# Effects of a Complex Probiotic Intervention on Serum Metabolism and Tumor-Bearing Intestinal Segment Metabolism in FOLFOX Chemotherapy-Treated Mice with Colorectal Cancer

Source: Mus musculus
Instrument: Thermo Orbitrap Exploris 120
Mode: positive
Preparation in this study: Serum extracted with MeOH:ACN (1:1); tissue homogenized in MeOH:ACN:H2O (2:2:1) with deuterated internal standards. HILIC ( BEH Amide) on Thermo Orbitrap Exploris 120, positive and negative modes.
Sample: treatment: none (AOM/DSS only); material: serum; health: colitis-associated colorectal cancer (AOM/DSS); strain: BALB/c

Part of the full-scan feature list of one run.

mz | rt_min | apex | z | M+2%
74.097 | 0.07 | 1.5e7 | - | -
663.454 | 0.25 | 3.5e7 | 1 | -
776.232 | 0.25 | 2.9e7 | 1 | 58
702.214 | 0.25 | 2.7e7 | 1 | 50
680.480 | 0.25 | 2.7e7 | 1 | 12
850.251 | 0.25 | 2.0e7 | 1 | 68
134.060 | 0.25 | 1.7e7 | - | -
536.165 | 0.25 | 1.2e7 | 1 | 29
925.271 | 0.25 | 1.1e7 | 1 | -
610.184 | 0.25 | 9.9e6 | 1 | 34
999.290 | 0.25 | 5.9e6 | - | -
684.203 | 0.25 | 4.8e6 | 1 | 31
429.373 | 0.26 | 6.6e7 | - | -
430.379 | 0.26 | 5.5e7 | 1 | -
446.399 | 0.26 | 2.1e7 | 1 | -
445.368 | 0.26 | 2.0e7 | 1 | -
658.541 | 0.26 | 1.7e7 | 1 | -
920.770 | 0.26 | 1.6e7 | 1 | -
736.543 | 0.26 | 1.4e7 | 1 | -
636.556 | 0.26 | 1.4e7 | 1 | -
682.541 | 0.26 | 1.4e7 | 1 | -
371.101 | 0.26 | 1.3e7 | - | -
684.556 | 0.26 | 1.2e7 | 1 | -
896.770 | 0.26 | 1.2e7 | 1 | -
634.541 | 0.26 | 1.1e7 | 1 | -
922.784 | 0.26 | 1.1e7 | 1 | -
944.770 | 0.26 | 1.0e7 | 1 | -
708.512 | 0.26 | 9.9e6 | 1 | -
946.785 | 0.26 | 9.8e6 | 1 | -
660.556 | 0.26 | 9.3e6 | 1 | -
531.274 | 0.26 | 9.2e6 | - | -
872.770 | 0.26 | 9.1e6 | 1 | -
548.301 | 0.26 | 7.3e6 | - | -
638.572 | 0.26 | 7.0e6 | 1 | -
968.770 | 0.26 | 6.5e6 | 1 | -
576.332 | 0.26 | 6.5e6 | - | -
918.755 | 0.26 | 4.9e6 | 1 | -
894.755 | 0.26 | 4.7e6 | 1 | -
686.570 | 0.26 | 4.4e6 | 1 | -
970.784 | 0.26 | 4.3e6 | 1 | -
662.571 | 0.26 | 4.2e6 | 1 | -
870.755 | 0.26 | 3.9e6 | 1 | -
445.120 | 0.26 | 3.5e6 | - | -
986.757 | 0.26 | 3.1e6 | 1 | -
992.771 | 0.26 | 3.1e6 | 1 | -
338.342 | 0.27 | 5.5e8 | - | -
369.351 | 0.27 | 4.9e7 | 1 | 4
520.509 | 0.27 | 1.5e7 | - | -
610.541 | 0.27 | 9.3e6 | - | -
898.785 | 0.27 | 8.6e6 | 1 | -
874.784 | 0.27 | 4.9e6 | 1 | 23
690.619 | 0.27 | 4.2e6 | - | -
655.315 | 0.27 | 3.6e6 | 1 | -
714.620 | 0.27 | 3.5e6 | 1 | -
988.773 | 0.27 | 3.1e6 | 1 | -
282.279 | 0.28 | 3.8e7 | - | -
280.263 | 0.28 | 2.0e7 | - | -
74.096 | 0.28 | 1.9e7 | - | -
296.258 | 0.28 | 1.8e7 | - | -
228.196 | 0.28 | 4.1e6 | - | -
415.212 | 0.29 | 3.4e8 | 1 | -
460.269 | 0.29 | 1.1e8 | - | -
432.238 | 0.29 | 9.6e7 | - | -
116.071 | 0.29 | 3.4e6 | - | -
274.274 | 0.30 | 8.3e6 | - | -
556.442 | 0.30 | 5.3e6 | - | -
789.617 | 0.31 | 3.8e7 | 1 | 4
814.629 | 0.31 | 1.6e7 | 1 | 18
746.606 | 0.31 | 8.3e6 | 1 | -
775.604 | 0.31 | 4.9e6 | 1 | -
748.528 | 0.31 | 3.6e6 | 1 | -
778.573 | 0.31 | 3.1e6 | 1 | -
798.538 | 0.32 | 4.3e6 | 1 | 19
752.559 | 0.32 | 3.2e6 | 1 | -
802.626 | 0.32 | 3.0e6 | 1 | -
703.575 | 0.33 | 4.7e7 | 1 | 12
813.684 | 0.33 | 2.4e7 | 1 | 16
811.667 | 0.33 | 1.4e7 | 1 | -
807.636 | 0.33 | 7.0e6 | 1 | -
701.559 | 0.33 | 5.9e6 | 1 | -
824.556 | 0.33 | 5.4e6 | 1 | 34
731.607 | 0.33 | 5.3e6 | 1 | 11
785.652 | 0.33 | 3.7e6 | - | -
809.649 | 0.33 | 3.6e6 | - | -
805.623 | 0.33 | 3.6e6 | - | -
799.670 | 0.33 | 3.4e6 | - | -
184.060 | 0.38 | 3.1e6 | - | -
169.076 | 0.39 | 3.3e7 | 1 | -
171.092 | 0.39 | 1.2e7 | 1 | -
203.081 | 0.39 | 1.1e7 | 1 | -
130.065 | 0.39 | 7.0e6 | 1 | -
223.154 | 0.39 | 6.4e6 | 1 | -
191.081 | 0.39 | 4.5e6 | 1 | -
281.196 | 0.39 | 3.5e6 | 1 | -
173.071 | 0.40 | 9.2e7 | 1 | -
175.087 | 0.40 | 1.9e7 | 1 | -
319.227 | 0.40 | 9.4e6 | - | -
301.216 | 0.40 | 4.6e6 | - | -
174.079 | 0.40 | 4.4e6 | - | -
158.060 | 0.40 | 3.9e6 | 1 | -
233.128 | 0.40 | 3.7e6 | - | -
74.096 | 0.41 | 2.0e7 | - | -
303.232 | 0.41 | 7.0e6 | - | -
209.138 | 0.41 | 5.2e6 | - | -
267.180 | 0.41 | 3.2e6 | - | -
274.274 | 0.42 | 2.8e8 | 1 | -
288.290 | 0.42 | 1.5e7 | - | -
302.305 | 0.42 | 1.4e7 | - | -
346.331 | 0.42 | 7.3e6 | - | -
902.575 | 0.42 | 7.2e6 | - | -
192.159 | 0.42 | 4.8e6 | - | -
100.076 | 0.42 | 4.4e6 | - | -
316.321 | 0.42 | 3.7e6 | - | -
318.300 | 0.43 | 1.5e8 | 1 | -
362.326 | 0.43 | 4.4e7 | 1 | -
304.285 | 0.43 | 6.8e6 | 1 | -
700.572 | 0.44 | 2.4e7 | - | -
74.096 | 0.44 | 2.0e7 | - | -
811.669 | 0.44 | 8.7e6 | 1 | -
246.243 | 0.44 | 5.5e6 | - | -
281.175 | 0.44 | 3.9e6 | - | -
807.638 | 0.44 | 3.5e6 | 1 | -
290.269 | 0.44 | 3.0e6 | - | -
195.123 | 0.45 | 3.3e7 | 1 | 1
703.575 | 0.45 | 2.6e7 | 1 | 13
813.684 | 0.45 | 1.7e7 | 1 | 17
123.055 | 0.45 | 1.6e7 | 1 | -
151.096 | 0.45 | 1.2e7 | 1 | -
406.352 | 0.45 | 8.8e6 | 1 | -
217.104 | 0.45 | 7.3e6 | 1 | -
218.092 | 0.45 | 3.9e6 | 1 | -
240.180 | 0.45 | 3.7e6 | 1 | -
731.607 | 0.45 | 3.2e6 | 1 | -
89.060 | 0.45 | 2.9e6 | - | -
127.080 | 0.47 | 3.3e7 | 1 | -
239.149 | 0.47 | 1.2e7 | 1 | -
218.211 | 0.47 | 5.7e6 | - | -
256.175 | 0.47 | 3.2e6 | - | -
253.143 | 0.47 | 3.1e6 | 1 | -
283.175 | 0.48 | 5.1e6 | 1 | -
282.279 | 0.48 | 5.1e6 | 1 | -
300.289 | 0.48 | 4.8e6 | - | -
300.201 | 0.48 | 4.0e6 | 1 | -
87.401 | 0.48 | 3.7e6 | - | -
344.228 | 0.50 | 5.1e6 | 1 | -
388.254 | 0.51 | 7.4e6 | 1 | -
90.067 | 0.52 | 4.6e6 | - | -
846.637 | 0.53 | 2.5e7 | 1 | -
432.280 | 0.53 | 6.9e6 | 1 | -
874.667 | 0.53 | 6.5e6 | 1 | -
872.652 | 0.53 | 5.5e6 | 1 | -
902.698 | 0.53 | 3.8e6 | 1 | -
87.512 | 0.53 | 2.9e6 | - | -
818.604 | 0.54 | 4.0e7 | 1 | -
848.652 | 0.54 | 3.8e7 | 1 | -
822.635 | 0.54 | 2.0e7 | 1 | -
854.568 | 0.54 | 1.6e7 | 1 | -
876.683 | 0.54 | 7.0e6 | 1 | -
816.589 | 0.54 | 6.7e6 | 1 | -
852.683 | 0.54 | 6.2e6 | 1 | 29
791.617 | 0.54 | 5.9e6 | - | -
878.698 | 0.54 | 5.3e6 | 1 | -
476.306 | 0.54 | 4.8e6 | 1 | -
92.845 | 0.54 | 3.9e6 | - | -
804.628 | 0.54 | 3.5e6 | - | -
766.573 | 0.55 | 6.2e7 | 1 | -
794.605 | 0.55 | 5.1e7 | 1 | -
790.573 | 0.55 | 3.3e7 | 1 | -
820.621 | 0.55 | 3.3e7 | 1 | -
796.620 | 0.55 | 2.3e7 | 1 | 13
824.653 | 0.55 | 1.8e7 | 1 | 22
860.614 | 0.55 | 1.7e7 | 1 | -
856.581 | 0.55 | 1.1e7 | 1 | -
858.598 | 0.55 | 1.1e7 | 1 | -
804.590 | 0.55 | 1.1e7 | 1 | -
862.629 | 0.55 | 1.1e7 | 1 | -
780.590 | 0.55 | 9.2e6 | 1 | -
86.952 | 0.55 | 8.7e6 | - | -
89.843 | 0.55 | 8.5e6 | - | -
872.555 | 0.55 | 4.2e6 | 1 | -
87.064 | 0.55 | 3.9e6 | - | -
866.661 | 0.55 | 3.1e6 | - | -
85.175 | 0.55 | 3.0e6 | - | -
810.600 | 0.56 | 1.4e9 | 1 | 18
834.599 | 0.56 | 5.3e8 | 1 | 27
832.584 | 0.56 | 1.9e8 | 1 | -
90.067 | 0.56 | 6.6e7 | - | -
90.179 | 0.56 | 3.4e7 | 1 | -
824.614 | 0.56 | 3.1e7 | 1 | 18
820.583 | 0.56 | 2.9e7 | 1 | 25
830.567 | 0.56 | 2.7e7 | 1 | -
92.734 | 0.56 | 2.5e7 | - | -
792.589 | 0.56 | 2.4e7 | 1 | -
776.558 | 0.56 | 1.7e7 | 1 | -
752.557 | 0.56 | 1.0e7 | 1 | -
848.554 | 0.56 | 1.0e7 | 1 | 22
90.290 | 0.56 | 7.5e6 | - | -
811.703 | 0.56 | 4.9e6 | - | -
774.542 | 0.56 | 3.0e6 | 1 | -
806.569 | 0.58 | 9.7e8 | 1 | -
